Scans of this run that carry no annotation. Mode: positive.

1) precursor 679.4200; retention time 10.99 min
dominant [60-100%]	356.0688 448.7610 535.2018 598.9758
major [25-60%]	337.2774 461.8066 538.6752 577.3323 581.4374 639.9270

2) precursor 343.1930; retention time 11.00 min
dominant [60-100%]	257.2253
minor [5-25%]	109.1049 116.0585 144.0890 147.1294 175.1508 193.0977 233.1561 257.2386 303.2357

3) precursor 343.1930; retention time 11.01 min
dominant [60-100%]	257.2303
minor [5-25%]	145.1069 149.1391 161.1309 187.1445 201.1638 240.9532 267.1158 303.2448 326.2660

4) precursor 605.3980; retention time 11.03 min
dominant [60-100%]	277.2310 348.3370 533.6661 545.4031 549.8268
major [25-60%]	308.1310 483.9184 487.0665 544.3831 560.3615

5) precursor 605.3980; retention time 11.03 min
dominant [60-100%]	438.2535
major [25-60%]	142.1688 158.1006 301.0851 366.0188 401.1520 589.1827
minor [5-25%]	182.1507 401.1153 425.2574

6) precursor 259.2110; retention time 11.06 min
dominant [60-100%]	93.0707 105.0732 107.0858 121.1034 149.1354
major [25-60%]	95.0850 119.0848 135.1170 147.1186 161.1311

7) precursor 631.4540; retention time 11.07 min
dominant [60-100%]	327.2301
minor [5-25%]	132.0941 328.2459 426.0611 464.2670 514.3623 515.3568 585.5068 596.3235 608.3633

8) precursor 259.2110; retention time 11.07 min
dominant [60-100%]	93.0725 149.1342 161.1324
major [25-60%]	81.0695 105.0704 109.1009 119.0866 121.1008 135.1206 175.1468

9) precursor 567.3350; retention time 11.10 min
dominant [60-100%]	229.0494 427.1514 477.2890 532.1789
major [25-60%]	334.2523 366.8197 373.1989 425.8864 504.3125 549.3719

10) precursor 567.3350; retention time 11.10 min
dominant [60-100%]	251.0788 295.2153 387.2036 412.2388 550.3760
major [25-60%]	213.1635 469.1796 486.9698 496.3037 549.2774

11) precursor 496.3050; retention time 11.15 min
dominant [60-100%]	496.3280
trace [0-5%]	496.4346

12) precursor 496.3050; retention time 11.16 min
dominant [60-100%]	496.3273

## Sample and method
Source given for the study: cover crops
Preparation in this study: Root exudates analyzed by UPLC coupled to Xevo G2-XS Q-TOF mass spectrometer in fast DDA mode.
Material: root exudate
Dataset: CoverCrop RootExudates LCMS/MS DDA
